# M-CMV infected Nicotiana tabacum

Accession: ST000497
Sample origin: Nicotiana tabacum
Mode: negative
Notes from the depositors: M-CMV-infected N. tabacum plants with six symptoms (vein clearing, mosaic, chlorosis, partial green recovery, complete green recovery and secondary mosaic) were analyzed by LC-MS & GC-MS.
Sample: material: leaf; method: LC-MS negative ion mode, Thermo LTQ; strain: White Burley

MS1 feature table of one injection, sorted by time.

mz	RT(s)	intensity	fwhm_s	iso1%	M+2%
82.5	148	7.2e2	4	-	-
194.1	148	6.5e2	14	-	-
306.2	148	6.4e2	4	-	-
393.2	148	5.8e2	4	-	-
111.2	149	1.7e3	3	-	-
424.0	149	6.1e2	4	-	-
323.1	149	1.4e3	2	-	-
397.2	149	7.9e2	2	-	-
432.4	149	6.8e2	6	-	-
417.3	150	2.4e3	3	36	-
416.3	150	7.5e2	4	-	-
430.1	151	1.4e3	3	-	-
446.2	151	5.1e2	6	-	-
521.1	151	2.2e3	2	32	-
356.2	151	1.2e3	3	-	-
352.8	152	7.7e2	4	-	-
465.3	152	5.7e2	4	-	-
426.1	152	5.4e2	8	-	-
322.3	152	5.4e2	3	-	-
345.1	152	8.3e2	5	-	-
344.3	153	2.0e3	3	-	-
367.2	153	3.9e3	2	-	-
397.2	153	1.5e3	2	30	-
433.2	153	1.3e3	3	-	-
449.2	153	5.2e2	11	-	-
368.0	154	2.4e3	3	19	-
361.2	154	1.4e3	2	-	-
714.4	154	1.1e3	3	36	27
222.5	154	1.0e3	3	-	-
366.4	154	6.9e2	3	-	-
251.3	154	5.5e2	6	-	-
125.1	154	4.1e3	3	-	-
357.1	154	1.5e3	2	-	-
365.3	154	1.4e3	3	-	-
320.1	154	1.1e3	4	-	-
571.0	154	6.7e2	4	-	-
324.1	154	6.4e2	4	-	-
535.5	154	5.5e2	5	-	-
86.4	155	1.5e3	4	-	-
574.5	155	7.0e2	4	46	-
358.2	155	6.7e2	4	-	-
499.4	155	1.3e3	3	47	-
427.1	155	5.6e2	8	-	-
403.2	156	1.3e3	2	41	-
419.3	156	9.9e2	2	43	-
204.6	156	7.5e2	3	-	-
421.3	156	6.9e2	6	-	-
406.2	156	6.5e2	6	-	-
405.1	156	1.4e3	4	-	-
214.2	157	1.8e3	3	-	-
178.2	157	1.0e3	4	-	-
275.9	157	8.3e2	3	-	-
553.2	157	7.3e2	5	40	-
314.3	157	6.0e2	13	-	-
258.7	157	5.5e2	5	-	-
376.4	157	5.3e2	4	-	-
222.2	157	5.2e2	3	-	-
215.1	157	1.2e3	3	-	-
387.0	157	6.8e2	6	-	-
673.2	157	6.3e2	3	40	-
371.1	158	2.2e3	3	-	-
351.1	158	1.1e3	3	-	-
429.2	158	9.5e2	4	-	-
375.1	158	6.2e2	3	-	-
342.2	158	3.7e3	2	26	-
859.3	158	8.2e2	3	-	-
354.8	159	2.1e3	2	-	-
463.3	159	9.3e2	2	-	-
370.3	159	8.6e2	2	-	-
311.1	159	8.5e2	3	-	-
435.2	159	1.2e3	4	-	-
408.2	159	8.4e2	3	-	-
487.3	159	7.7e2	6	-	-
350.1	159	6.8e2	3	-	-
409.2	159	6.7e2	5	-	-
365.1	160	2.3e3	3	27	-
526.2	160	1.3e3	3	38	-
236.9	160	1.1e3	17	-	-
335.2	160	5.7e2	6	-	-
467.2	160	3.3e3	2	30	13
400.6	160	5.6e2	5	-	-
320.1	161	2.6e3	3	-	-
214.1	161	1.5e3	3	-	-
481.2	161	9.9e2	3	-	-
418.3	161	7.1e2	3	-	-
407.2	162	1.5e3	2	-	-
431.3	162	1.3e3	2	36	-
465.3	162	1.0e3	4	-	-
517.2	162	8.6e2	6	-	-
437.2	162	5.2e2	4	-	-
388.8	162	6.9e2	6	-	-
235.1	163	3.2e3	2	25	-
192.1	163	6.5e2	28	-	-
619.1	163	5.3e2	6	-	-
146.0	163	4.8e3	45	-	-
415.1	163	2.1e3	2	28	-
271.2	163	1.8e3	3	-	-
305.0	163	1.6e3	3	-	-
458.3	163	7.9e2	3	-	-
460.4	163	7.1e2	9	-	-
306.1	163	7.0e2	2	-	-
937.1	164	1.1e3	2	-	-
345.2	164	9.0e2	4	-	-
417.2	164	1.4e3	3	-	-
341.0	164	7.3e2	9	-	-
317.3	164	6.8e2	17	-	-
681.3	164	5.1e2	3	-	-
175.1	165	3.6e3	2	15	-
367.2	165	2.1e3	4	-	-
471.1	165	1.0e3	3	-	-
350.3	165	9.8e2	3	-	-
389.3	165	9.4e2	4	-	-
535.3	165	6.7e2	4	-	-
222.3	165	6.7e2	7	-	-
599.6	165	5.4e2	5	-	-
536.2	165	5.1e2	5	-	-
351.3	166	1.1e3	3	29	-
275.0	166	5.2e2	13	-	-
347.1	166	1.7e3	2	34	-
428.2	166	5.8e2	7	-	-
683.1	167	4.6e3	3	31	18
501.0	167	1.2e3	4	40	28
586.5	167	6.8e2	2	-	-
534.5	167	6.0e2	2	-	-
533.4	167	5.9e2	6	-	-
494.3	167	2.1e3	2	39	23
144.1	167	1.5e3	14	-	-
516.3	167	7.2e2	4	-	-
449.2	167	6.8e2	8	-	-
510.3	167	5.3e2	4	-	-
441.1	168	1.2e3	2	-	-
388.2	168	1.2e3	3	-	-
549.2	168	1.1e3	3	35	-
387.1	168	7.9e2	3	-	-
392.2	168	6.1e2	9	-	-
395.2	168	9.3e2	4	-	-
390.3	168	5.2e2	10	-	-
293.1	169	1.8e3	3	-	-
370.2	169	8.1e2	3	-	-
696.4	169	5.6e2	3	-	-
697.1	169	3.5e3	2	38	-
317.3	169	8.4e2	3	-	-
328.5	169	6.6e2	4	-	-
719.1	169	6.2e2	4	-	-
203.0	170	2.5e3	4	23	-
329.1	170	2.1e3	3	-	-
150.1	170	1.6e3	116	-	-
453.3	170	1.2e3	4	31	-
537.1	170	1.0e3	5	-	-
843.5	170	7.3e2	5	-	-
767.2	170	6.3e2	5	-	-
389.1	171	1.2e3	6	-	-
507.3	171	1.0e3	2	-	-
843.3	171	6.0e2	4	-	-
248.2	171	5.8e2	6	-	-
394.3	171	5.5e2	10	-	-
395.1	171	9.8e2	3	-	-
317.6	171	7.1e2	6	-	-
302.3	171	5.3e2	4	-	-
90.3	172	3.2e3	9	-	-
807.2	172	2.4e3	2	55	12
472.8	172	1.7e3	3	-	-
303.2	172	1.5e3	2	33	-
263.1	172	1.4e3	3	-	-
273.1	172	6.6e2	5	-	-
479.4	172	6.4e2	3	-	-
313.2	172	6.1e2	6	-	-
373.2	172	1.1e3	3	-	-
295.1	172	9.7e2	3	-	-
412.4	172	8.5e2	6	-	-
670.3	172	7.5e2	3	-	-
442.2	172	5.9e2	9	-	-
222.1	172	5.9e2	12	-	-
326.1	172	5.3e2	6	-	-
414.3	173	9.1e2	3	-	-
371.1	173	6.6e2	6	-	-
319.5	173	6.0e2	5	-	-
397.2	173	5.1e2	9	-	-
229.0	173	1.2e3	26	-	-
413.1	173	1.0e3	4	-	-
430.1	173	6.4e2	4	-	-
372.3	173	6.1e2	7	-	-
247.0	174	1.7e3	4	-	-
333.2	174	1.2e3	3	-	-
317.3	174	7.8e2	3	-	-
88.3	175	3.7e3	3	-	-
329.2	175	1.2e3	4	-	-
462.3	175	9.3e2	4	-	-
327.1	175	8.6e2	3	-	-
379.3	175	3.0e3	3	31	-
494.4	175	1.8e3	3	-	-
493.3	175	1.7e3	3	-	-
415.3	175	1.6e3	3	-	-
497.0	175	1.5e3	2	-	-
451.2	175	9.8e2	6	-	-
296.2	175	9.6e2	3	-	-
505.3	175	6.7e2	3	-	-
387.1	176	4.0e3	4	-	-
578.1	176	2.6e3	2	-	-
363.2	176	2.6e3	1	31	-
453.1	176	1.4e3	3	-	-
424.4	176	9.8e2	2	-	-
441.1	176	9.6e2	2	-	-
567.2	176	9.3e2	3	-	-
259.1	176	8.1e2	7	-	-
506.2	176	8.0e2	3	52	-
260.1	176	7.6e2	3	-	-
455.2	176	6.9e2	6	-	-
643.9	176	6.9e2	4	-	-
284.1	176	4.5e3	3	31	27
300.2	176	3.7e3	3	-	-
634.2	176	3.6e3	2	23	-
236.0	176	3.6e3	2	-	-
636.2	176	3.5e3	2	26	-
439.1	176	2.8e3	3	25	-
216.2	176	2.5e3	2	-	-
642.0	176	2.1e3	2	50	-
638.2	176	2.0e3	2	39	-
302.2	176	1.5e3	2	-	-
383.3	176	1.3e3	3	-	-
585.8	176	1.3e3	3	-	-
693.2	176	1.2e3	3	-	-
384.1	176	1.1e3	4	-	-
861.2	176	9.5e2	3	-	-
860.2	176	9.2e2	4	-	-
298.1	176	8.8e2	3	-	-
319.8	176	8.7e2	1	-	-
626.2	176	7.8e2	2	-	-
377.4	176	7.7e2	4	-	-
607.1	176	7.7e2	4	-	-
492.4	176	6.4e2	4	-	-
511.1	176	5.9e2	5	-	-
514.3	176	5.6e2	10	-	-
839.1	176	4.7e3	2	34	-
437.1	176	4.3e3	3	30	-
261.1	176	3.3e3	3	-	-
843.1	176	3.2e3	2	60	28
385.2	176	2.8e3	3	33	-
281.5	176	2.1e3	3	-	-
378.2	176	1.9e3	3	-	-
330.2	176	1.3e3	3	-	-
825.1	176	1.2e3	3	-	-
536.2	176	1.1e3	3	-	-
407.3	176	1.1e3	2	-	-
315.0	176	9.5e2	26	-	-
531.1	176	8.5e2	3	-	-
465.3	176	8.1e2	5	-	-
440.0	176	7.6e2	5	-	-
317.7	176	6.8e2	4	-	-
853.0	176	6.6e2	4	-	-
325.3	176	6.3e2	16	-	-
456.9	176	5.6e2	1	-	-
497.9	176	5.2e2	7	-	-
640.1	177	1.7e3	3	-	-
305.2	177	1.4e3	4	-	-
435.3	177	1.4e3	3	-	-
332.2	177	1.3e3	2	-	-
537.2	177	1.3e3	3	-	-
299.4	177	1.3e3	3	-	-
347.3	177	1.1e3	3	-	-
425.3	177	9.3e2	2	-	-
361.4	177	9.1e2	2	-	-
258.1	177	9.1e2	4	-	-
436.3	177	8.6e2	5	-	-
709.4	177	7.9e2	2	-	-
491.2	177	7.4e2	6	-	-
316.2	177	1.1e3	4	-	-
272.1	177	1.1e3	4	-	-
359.2	177	9.7e2	4	-	-
322.1	177	7.8e2	1	-	-
565.3	177	5.6e2	7	58	-
593.4	178	1.7e3	2	48	-
464.2	178	9.5e2	3	-	-
381.5	178	5.4e2	4	-	-
414.4	178	1.7e3	3	-	-
377.0	178	1.2e3	2	-	-
222.4	178	8.2e2	5	-	-
486.3	178	6.2e2	2	-	-
389.3	178	5.1e2	3	-	-
479.2	179	9.0e2	4	-	-
744.3	179	8.5e2	2	-	-
659.2	179	8.4e2	4	52	-
521.2	179	6.8e2	3	-	-
667.3	179	5.8e2	5	-	-
719.3	179	5.4e2	8	-	-
519.1	179	1.1e3	3	44	-
698.4	179	7.5e2	3	-	-
481.3	179	7.5e2	3	-	-
538.1	179	6.0e2	10	-	-
725.3	179	5.9e2	3	-	-
366.2	180	3.3e3	2	30	-
429.1	180	9.0e2	3	-	-
331.1	180	5.1e3	2	-	-
197.1	180	9.2e2	4	-	-
353.1	180	6.5e2	2	-	-
559.3	180	5.6e2	2	-	-
220.1	181	1.3e3	3	-	-
887.3	181	7.7e2	2	55	-
716.2	181	2.9e3	3	44	-
227.1	182	3.3e3	3	-	-
189.0	182	2.4e3	3	-	-
357.2	182	2.0e3	4	30	-
191.0	182	2.0e3	4	-	-
341.1	182	1.6e3	2	-	-
229.0	182	1.2e3	12	-	-
477.3	182	1.0e3	2	-	-
236.9	182	9.5e2	10	-	-
106.3	182	7.2e2	5	-	-
462.3	182	6.7e2	3	-	-
192.2	182	6.1e2	11	-	-
215.1	182	2.9e3	3	26	-
239.0	182	1.0e3	11	-	-
375.2	182	8.0e2	3	40	-
872.4	182	7.6e2	2	-	-
206.3	182	7.6e2	10	-	-
340.3	182	5.5e2	5	-	-
146.0	183	4.8e3	13	-	-
482.2	183	1.7e3	3	38	-
397.2	183	9.2e2	3	-	-
370.2	183	9.0e2	5	-	-
287.1	183	5.2e2	8	-	-
267.1	183	5.2e2	13	-	-
821.3	183	2.1e3	2	49	-
403.3	183	1.7e3	5	-	-
484.1	183	7.7e2	3	-	-
410.3	183	7.2e2	4	-	-
836.4	184	8.2e2	2	-	-
485.3	184	2.2e3	2	-	-
315.3	184	1.6e3	2	-	-
413.2	184	1.4e3	3	-	-
372.2	184	1.3e3	4	-	-
449.3	184	6.4e2	11	-	-
238.2	184	6.0e2	9	-	-
716.3	185	2.9e3	2	42	16
551.4	185	8.8e2	3	57	-
708.3	185	8.5e2	2	-	-
730.3	185	6.9e2	4	-	-
667.2	185	6.3e2	4	50	-
341.2	185	1.1e3	3	-	-
448.2	185	1.1e3	3	-	-
421.2	185	1.0e3	2	-	-
725.4	185	9.9e2	4	67	-
407.1	185	6.4e2	4	-	-
724.4	185	6.4e2	5	-	-
445.3	186	1.6e3	3	36	30
417.3	186	1.1e3	4	-	-
478.3	186	5.8e2	6	-	-
392.5	186	6.2e2	5	-	-
319.4	186	5.7e2	6	-	-
291.1	186	5.6e2	10	-	-
479.3	187	3.1e3	2	32	27
683.1	187	8.3e2	2	-	-
352.2	187	6.6e2	6	-	-
214.1	188	2.3e3	3	-	-
418.2	188	7.7e2	5	-	-
853.5	188	6.6e2	5	-	-
207.0	188	2.8e3	3	-	-
409.2	188	8.0e2	3	-	-
433.3	188	7.5e2	9	-	-
319.9	188	5.7e2	4	-	-
453.2	188	5.3e2	3	-	-
366.2	188	5.2e2	7	-	-
891.2	188	5.2e2	4	-	-
463.2	188	5.1e2	13	-	-
365.3	189	6.1e2	4	-	-
868.8	189	6.1e2	5	-	-
335.3	189	2.3e3	2	-	-
144.2	189	1.5e3	13	-	-
300.1	189	1.5e3	4	-	-
630.0	189	1.1e3	3	44	-
631.8	189	9.0e2	3	-	-
356.6	189	7.6e2	8	-	-
851.3	189	7.3e2	1	-	-
393.3	189	6.9e2	4	-	-
838.6	189	6.7e2	4	-	-
673.3	190	3.1e3	3	55	15
261.1	190	1.5e3	4	-	-
428.3	190	1.3e3	2	-	-
278.1	190	1.1e3	3	-	-
528.9	190	8.3e2	4	-	-
515.1	190	6.1e2	7	-	-
584.2	190	5.7e2	3	-	-
754.1	190	5.2e3	2	38	-
752.1	190	5.1e3	2	58	-
511.1	190	4.0e3	2	31	-
287.8	190	2.7e3	2	-	-
756.1	190	2.4e3	2	38	-
327.2	190	2.4e3	3	-	-
289.9	190	2.4e3	2	31	-
997.0	190	2.1e3	3	-	-
750.0	190	2.1e3	2	34	-
280.0	190	2.0e3	3	-	-
527.0	190	1.8e3	3	25	-
429.1	190	1.7e3	3	-	-
316.0	190	1.6e3	3	-	-
94.1	190	1.5e3	155	-	-
940.5	190	1.5e3	2	-	-
314.0	190	1.4e3	3	-	-
435.3	190	1.3e3	2	-	-
307.1	190	1.2e3	2	-	-
